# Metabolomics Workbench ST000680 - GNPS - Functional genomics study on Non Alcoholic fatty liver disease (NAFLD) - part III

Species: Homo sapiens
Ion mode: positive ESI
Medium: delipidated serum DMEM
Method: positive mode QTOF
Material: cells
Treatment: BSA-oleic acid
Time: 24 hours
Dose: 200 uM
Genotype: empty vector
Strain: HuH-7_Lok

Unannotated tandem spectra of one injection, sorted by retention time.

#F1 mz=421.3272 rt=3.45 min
M/Z | I(rel) [%]
57.0730 | 1
59.0642 | 2
101.0579 | 1
120.0745 | 1
120.0791 | 1
143.1124 | 2
185.1308 | 1
198.9565 | 1
257.0015 | 4
326.0316 | 2
326.0597 | 1
338.9752 | 4
339.2067 | 1
361.1436 | 1
361.1687 | 3
385.3331 | 3
386.3356 | 58
404.3414 | 18
421.3294 | 100

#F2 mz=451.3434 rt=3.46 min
M/Z | I(rel) [%]
59.0622 | 100
60.0671 | 17
60.0839 | 12
88.1133 | 5
173.0800 | 11
173.1351 | 5
350.2441 | 21
391.2878 | 4
392.2488 | 4
392.2814 | 17
406.3416 | 4
406.3587 | 4
410.2759 | 8
416.3649 | 37
433.3525 | 12

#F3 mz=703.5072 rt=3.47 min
M/Z | I(rel) [%]
89.0571 | 1
133.0940 | 5
177.0815 | 1
177.1200 | 1
184.0704 | 7
199.1268 | 4
221.1335 | 1
301.1378 | 6
394.1968 | 1
421.2391 | 2
425.3264 | 7
643.2938 | 3
643.3833 | 8
662.2960 | 5
694.9849 | 9
703.4974 | 100

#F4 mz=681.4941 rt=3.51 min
M/Z | I(rel) [%]
59.0656 | 2
89.0617 | 1
221.1360 | 3
663.4586 | 7
664.4387 | 2
664.4636 | 7
664.4933 | 1
672.9695 | 28
681.4926 | 100

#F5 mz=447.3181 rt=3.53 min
M/Z | I(rel) [%]
59.0631 | 100
149.0234 | 5
149.0320 | 4
207.2151 | 3
209.1416 | 6
267.1725 | 4
282.0419 | 8
301.1336 | 6
327.0808 | 6
342.9873 | 4
384.3318 | 4
389.2923 | 4
393.3715 | 4
406.3130 | 16
411.2341 | 16
412.2920 | 7
412.3222 | 10
412.3508 | 5
429.0700 | 7
429.0908 | 11
430.3076 | 6

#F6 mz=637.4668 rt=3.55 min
M/Z | I(rel) [%]
89.0603 | 2
117.0912 | 1
133.0855 | 3
177.1116 | 3
221.1367 | 2
243.1499 | 1
265.1620 | 1
283.1740 | 1
297.3160 | 1
309.1942 | 1
337.0302 | 1
341.3377 | 1
353.1886 | 1
385.3647 | 1
393.0870 | 2
449.1543 | 2
469.1117 | 1
502.8073 | 1
525.1660 | 2
525.1904 | 1
577.3576 | 1
581.2369 | 9
581.2659 | 2
591.3787 | 1
617.3961 | 1
628.9532 | 16
629.4691 | 1
635.4219 | 1
635.4470 | 1
637.4661 | 100

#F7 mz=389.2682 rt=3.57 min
M/Z | I(rel) [%]
57.0691 | 1
59.0647 | 1
69.0714 | 6
71.0883 | 4
101.0608 | 4
102.0639 | 4
111.0454 | 6
111.0915 | 2
111.1165 | 3
112.0473 | 4
113.1334 | 4
121.0277 | 2
129.0548 | 16
129.1298 | 5
130.0604 | 7
147.0670 | 3
148.0683 | 2
149.0232 | 100
167.0347 | 17
197.1187 | 1
241.1781 | 4
242.1835 | 5
259.1936 | 9
260.1927 | 6
261.1425 | 1
261.1567 | 2
263.0144 | 3
277.1441 | 8
279.1436 | 1
279.1510 | 2
279.1595 | 2
371.1272 | 1
371.3119 | 5
372.3199 | 48
372.3531 | 2
389.2665 | 68

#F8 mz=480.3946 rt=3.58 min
M/Z | I(rel) [%]
85.0998 | 2
88.1135 | 15
89.0608 | 4
89.1159 | 5
127.1533 | 1
133.0862 | 5
151.1048 | 3
167.9933 | 4
177.1111 | 5
184.0721 | 1
239.1455 | 6
239.1590 | 1
297.2278 | 1
313.3119 | 2
339.2833 | 2
375.3359 | 1
387.3235 | 3
427.3668 | 6
445.3099 | 1
445.3695 | 13
463.3989 | 100

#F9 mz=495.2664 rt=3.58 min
M/Z | I(rel) [%]
239.1621 | 2
301.1442 | 3
413.2625 | 100
434.9818 | 3
477.2220 | 1

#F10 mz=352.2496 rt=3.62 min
M/Z | I(rel) [%]
57.0717 | 2
59.0625 | 3
69.0724 | 2
74.0982 | 100
81.0754 | 1
84.0806 | 3
135.1139 | 3
167.0997 | 2
197.1256 | 2
198.1266 | 2
205.0901 | 2
223.1039 | 2
239.1491 | 2
251.1982 | 2
268.1218 | 2
269.1632 | 4
269.1983 | 2
270.2893 | 2
275.1129 | 3
278.2458 | 1
279.0901 | 10
279.2227 | 2
279.2379 | 3
292.1313 | 1
292.1844 | 2
292.2930 | 2
293.0560 | 1
294.1782 | 2
299.2683 | 1
299.2876 | 3
310.1463 | 1
310.1710 | 3
317.2793 | 3
335.2137 | 2
335.2955 | 28
352.2480 | 88

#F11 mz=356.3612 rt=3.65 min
M/Z | I(rel) [%]
59.0620 | 51
69.0334 | 1
74.0982 | 1
88.1117 | 1
109.0995 | 1
118.0821 | 4
152.0652 | 2
161.1001 | 13
212.2465 | 1
227.1215 | 3
249.1826 | 24
253.1521 | 6
298.2979 | 26
311.3056 | 6
320.3308 | 3
338.3387 | 59
339.3290 | 30
339.3470 | 5
356.3601 | 100

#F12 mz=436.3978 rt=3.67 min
M/Z | I(rel) [%]
57.0722 | 2
59.0624 | 5
71.0873 | 4
85.1035 | 1
88.1144 | 2
89.0616 | 6
113.1295 | 3
133.0840 | 3
149.0235 | 54
167.0341 | 12
177.1102 | 2
195.1210 | 5
195.1325 | 3
217.1599 | 1
261.0532 | 3
261.1542 | 3
279.1617 | 14
293.1599 | 1
307.1212 | 2
313.3019 | 2
353.1530 | 2
353.1835 | 2
363.1978 | 3
365.3224 | 1
377.1213 | 10
383.3350 | 5
385.3408 | 6
391.2838 | 79
401.2266 | 2
401.2888 | 2
401.3452 | 5
419.2435 | 1
419.2827 | 3
419.3198 | 4
419.3738 | 100
436.3988 | 44

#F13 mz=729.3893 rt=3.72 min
M/Z | I(rel) [%]
59.0637 | 3
184.0681 | 1
184.0811 | 1
339.2325 | 1
413.2802 | 2
420.2062 | 1
420.2228 | 1
448.2828 | 1
476.2545 | 3
476.2823 | 3
588.4432 | 1
625.2493 | 2
638.3651 | 3
656.4086 | 2
669.1589 | 1
712.5414 | 1
712.5809 | 2
729.3980 | 100

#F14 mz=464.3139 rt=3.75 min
M/Z | I(rel) [%]
74.0981 | 61
88.1110 | 1
88.1146 | 2
149.0207 | 2
171.1372 | 5
181.0265 | 9
221.0816 | 3
341.0165 | 2
343.0199 | 1
423.3199 | 100
431.0853 | 3
441.3495 | 3
446.3640 | 6
447.1297 | 7
447.2809 | 61
464.3139 | 42

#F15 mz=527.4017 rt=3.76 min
M/Z | I(rel) [%]
57.0744 | 1
71.0882 | 2
73.0697 | 1
83.0877 | 1
89.0594 | 5
133.0854 | 9
155.1772 | 1
177.1095 | 6
199.1289 | 2
219.1227 | 1
221.1390 | 4
243.1438 | 1
353.2149 | 2
381.3740 | 2
383.3260 | 5
384.2335 | 3
385.3548 | 3
392.7469 | 1
406.2743 | 1
503.3254 | 2
509.2977 | 1
510.3548 | 2
510.3825 | 4
518.8866 | 36
527.4004 | 100

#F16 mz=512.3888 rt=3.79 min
M/Z | I(rel) [%]
59.0666 | 1
88.1105 | 3
88.1187 | 4
89.0579 | 4
133.0670 | 7
133.0835 | 5
133.0930 | 1
177.0908 | 100
177.1151 | 2
325.2273 | 3
327.1890 | 65
351.2584 | 2
402.9962 | 4
403.3490 | 3
430.2452 | 7
476.3599 | 8
477.2467 | 6
495.2566 | 3
495.2767 | 3
495.3861 | 28
495.4334 | 7

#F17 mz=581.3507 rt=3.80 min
M/Z | I(rel) [%]
59.0632 | 95
88.1136 | 8
133.0894 | 3
191.1469 | 5
301.1417 | 79
302.1471 | 100
303.1441 | 47
336.3163 | 5
373.1645 | 10
399.3424 | 8
476.9623 | 6
494.3850 | 3
546.3835 | 3

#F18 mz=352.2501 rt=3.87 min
M/Z | I(rel) [%]
74.0973 | 100
137.1256 | 2
149.0227 | 13
251.1312 | 11
274.9398 | 7
296.2530 | 7
335.2728 | 32
335.2971 | 29
352.2490 | 76

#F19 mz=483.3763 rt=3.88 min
M/Z | I(rel) [%]
58.0462 | 1
59.0645 | 6
83.0843 | 2
85.1021 | 2
88.1085 | 2
89.0593 | 14
97.1126 | 3
133.0911 | 11
177.1125 | 8
221.1450 | 1
265.1512 | 6
295.1863 | 6
323.2357 | 5
340.2013 | 12
341.3066 | 3
348.7285 | 9
349.2428 | 11
353.2103 | 6
362.9547 | 2
397.2463 | 5
397.3053 | 2
415.2586 | 2
423.2696 | 2
423.3364 | 5
442.2642 | 7
442.3265 | 4
448.3888 | 7
459.2798 | 2
465.2443 | 17
465.2968 | 6
465.4070 | 25
466.3470 | 4
466.3943 | 2
474.8661 | 100

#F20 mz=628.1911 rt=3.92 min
M/Z | I(rel) [%]
73.0476 | 2
147.0650 | 1
149.0432 | 1
207.0323 | 7
223.0630 | 24
241.0714 | 3
266.9983 | 18
281.0506 | 19
297.0818 | 8
341.0191 | 19
355.0692 | 87
371.1009 | 100
389.1124 | 3
429.0880 | 15
445.1182 | 28
453.3551 | 3
577.1274 | 2
593.1552 | 7
611.1641 | 6
611.3210 | 1
611.3453 | 2
628.1951 | 89

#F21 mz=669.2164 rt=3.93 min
M/Z | I(rel) [%]
59.0629 | 10
184.0652 | 1
253.2053 | 1
278.1563 | 1
279.0985 | 8
279.1275 | 3
279.1729 | 1
301.1436 | 1
369.3592 | 1
413.2617 | 6
429.2144 | 3
443.3242 | 3
520.9908 | 2
587.2578 | 2
606.8756 | 2
609.1221 | 2
609.2704 | 3
609.3503 | 2
609.4321 | 1
625.2619 | 5
633.3204 | 1
652.3218 | 1
652.3553 | 6
652.3738 | 2
652.4714 | 3
669.2184 | 100

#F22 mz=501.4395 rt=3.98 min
M/Z | I(rel) [%]
59.0636 | 23
59.0861 | 1
102.1252 | 2
111.0606 | 1
111.0920 | 34
145.0308 | 1
170.0574 | 1
184.0784 | 2
209.1304 | 1
233.0818 | 1
337.3464 | 2
338.3451 | 5
352.3734 | 1
367.3300 | 3
413.2407 | 1
413.2600 | 4
415.2622 | 2
437.3676 | 1
441.1451 | 2
441.2820 | 5
441.3238 | 3
441.3422 | 3
443.2987 | 4
443.3260 | 2
448.2138 | 2
463.3792 | 2
465.3105 | 2
466.3084 | 3
466.3500 | 1
466.3819 | 5
484.3318 | 5
501.4405 | 100

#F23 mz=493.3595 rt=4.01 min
M/Z | I(rel) [%]
60.0819 | 2
102.1290 | 100
103.0884 | 5
103.1318 | 28
149.0226 | 6
150.0281 | 1
167.0334 | 2
321.1002 | 2
391.2785 | 3
391.2927 | 1
392.2868 | 5
452.2660 | 2

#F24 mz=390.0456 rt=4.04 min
M/Z | I(rel) [%]
127.0770 | 7
131.0591 | 3
149.0235 | 100
167.0320 | 62
167.0415 | 11
279.1650 | 53
311.2906 | 10
355.2481 | 22
355.2892 | 27
372.3434 | 28
373.3225 | 45

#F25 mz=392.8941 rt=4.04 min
M/Z | I(rel) [%]
57.0726 | 2
71.0874 | 3
72.0912 | 1
113.1332 | 2
114.1368 | 1
121.0278 | 2
122.0300 | 1
149.0233 | 100
150.0267 | 60
151.0283 | 13
167.0336 | 11
168.0373 | 7
169.0383 | 2
262.1519 | 2
279.1604 | 3
280.1630 | 7
281.1632 | 2

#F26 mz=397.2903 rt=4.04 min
M/Z | I(rel) [%]
88.1126 | 1
109.0997 | 2
155.0297 | 16
173.0413 | 21
285.1466 | 3
285.1664 | 20
380.2394 | 3
397.2924 | 100

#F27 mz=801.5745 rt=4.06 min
M/Z | I(rel) [%]
71.0876 | 1
113.1329 | 4
114.1361 | 2
149.0228 | 27
150.0268 | 15
151.0289 | 6
167.0330 | 8
168.0374 | 5
169.0380 | 3
261.1485 | 4
262.1516 | 4
263.1545 | 2
264.1528 | 1
279.1568 | 7
280.1614 | 9
281.1638 | 7
282.1648 | 1
391.2826 | 47
392.2871 | 86
393.2896 | 100
394.2926 | 42
408.3057 | 2
409.3138 | 3
410.3214 | 5
411.3231 | 2

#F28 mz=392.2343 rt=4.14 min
M/Z | I(rel) [%]
57.0729 | 2
71.0876 | 4
72.0909 | 1
113.1330 | 3
114.1361 | 2
121.0281 | 2
149.0233 | 100
150.0265 | 54
167.0339 | 15
168.0371 | 8
261.1479 | 1
262.1519 | 3
279.1590 | 5
280.1625 | 9

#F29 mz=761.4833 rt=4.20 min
M/Z | I(rel) [%]
179.1061 | 2
184.0729 | 13
185.0771 | 2
203.1421 | 1
219.1737 | 46
413.2641 | 1
520.2015 | 1
602.4739 | 1
632.3238 | 1
688.3964 | 3
743.5330 | 9
744.4545 | 7
744.5551 | 1
759.1648 | 1
761.4857 | 100

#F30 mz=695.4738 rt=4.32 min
M/Z | I(rel) [%]
59.0622 | 1
163.1101 | 1
184.0753 | 2
203.1441 | 2
219.1735 | 57
416.2874 | 1
566.3262 | 3
580.5417 | 6
622.3843 | 2
678.4330 | 1
678.4709 | 2
695.4743 | 100

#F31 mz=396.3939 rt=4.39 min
M/Z | I(rel) [%]
57.0729 | 4
59.0635 | 95
86.0945 | 2
88.1119 | 3
118.0909 | 8
118.1229 | 20
151.1452 | 1
152.0288 | 3
184.0716 | 22
235.1185 | 7
243.1733 | 2
270.2281 | 9
270.2500 | 11
295.1917 | 13
295.2022 | 12
295.2202 | 7
302.2961 | 6
338.3521 | 6
351.3611 | 8
355.2370 | 4
361.3362 | 4
378.3116 | 2
379.2167 | 8
379.3278 | 23
379.3551 | 20
396.3901 | 100

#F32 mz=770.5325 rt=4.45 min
M/Z | I(rel) [%]
184.0727 | 3
587.4628 | 11
629.5361 | 1
711.4553 | 11
752.5322 | 2
770.5258 | 100

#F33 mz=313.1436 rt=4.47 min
M/Z | I(rel) [%]
59.0635 | 6
88.1107 | 1
91.0556 | 79
95.0823 | 1
128.0383 | 2
149.0240 | 100
170.1185 | 4
205.0845 | 31
212.1410 | 3
222.1149 | 3
239.0739 | 5
245.2237 | 3
253.2114 | 4
271.1582 | 1
271.9362 | 2
278.2521 | 2
313.1481 | 46

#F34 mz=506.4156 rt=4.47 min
M/Z | I(rel) [%]
88.1139 | 100
116.1379 | 5
297.2968 | 17
321.1155 | 13
377.1809 | 21
377.1982 | 7
433.2430 | 20
489.3074 | 21
489.3250 | 8

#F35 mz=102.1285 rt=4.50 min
M/Z | I(rel) [%]
53.0050 | 2
57.0725 | 1
58.0675 | 1
60.0469 | 74
60.0834 | 28
61.0663 | 1
72.0815 | 1
84.0811 | 2
102.1284 | 100

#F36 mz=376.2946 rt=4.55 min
M/Z | I(rel) [%]
59.0608 | 1
71.0842 | 2
85.1084 | 3
256.9608 | 7
261.0380 | 2
267.2672 | 9
335.1362 | 10
341.1693 | 8
341.3021 | 97
359.3058 | 35
359.3359 | 3
376.2981 | 100

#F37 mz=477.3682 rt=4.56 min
M/Z | I(rel) [%]
57.0734 | 1
59.0633 | 14
117.0105 | 1
141.0687 | 2
147.1180 | 3
159.0810 | 3
165.0352 | 2
193.0415 | 5
197.1287 | 1
213.1637 | 3
215.1416 | 8
223.0514 | 14
228.9952 | 1
241.0607 | 1
243.1621 | 1
243.1741 | 4
271.2030 | 16
279.1134 | 27
297.1203 | 1
305.0325 | 14
335.1776 | 43
343.0851 | 3
361.0968 | 33
417.1577 | 100
418.1725 | 1
436.3132 | 2
459.4533 | 2
477.3668 | 38

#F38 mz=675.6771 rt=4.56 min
M/Z | I(rel) [%]
124.9939 | 2
135.1181 | 3
149.1302 | 2
173.0451 | 3
184.0729 | 37
185.0666 | 2
185.0799 | 5
186.0776 | 11
303.2942 | 2
321.3126 | 16
338.3435 | 100
397.2813 | 5
617.4142 | 2
658.5310 | 5
675.6720 | 46

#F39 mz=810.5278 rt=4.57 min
M/Z | I(rel) [%]
135.1202 | 2
184.0729 | 3
219.2044 | 2
237.2197 | 1
293.2185 | 2
311.2573 | 93
361.2658 | 2
384.0454 | 2
385.2704 | 78
387.2805 | 1
603.5592 | 1
621.4858 | 6
625.4716 | 1
627.4384 | 3
627.5347 | 1
669.5440 | 3
750.5410 | 2
751.4196 | 2
751.5389 | 2
757.4620 | 2
757.4933 | 2
775.4911 | 15
775.5300 | 1
793.4991 | 47
810.5375 | 100

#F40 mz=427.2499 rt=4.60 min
M/Z | I(rel) [%]
59.0670 | 1
71.0598 | 1
88.1126 | 3
102.1350 | 1
105.0301 | 2
111.0459 | 1
129.0589 | 1
164.9849 | 10
179.0001 | 12
179.0210 | 1
180.9781 | 1
192.9663 | 1
195.0029 | 1
247.0667 | 15
261.0788 | 3
265.0716 | 1
329.1515 | 2
345.1881 | 1
409.3593 | 4
410.3959 | 2
427.2511 | 100
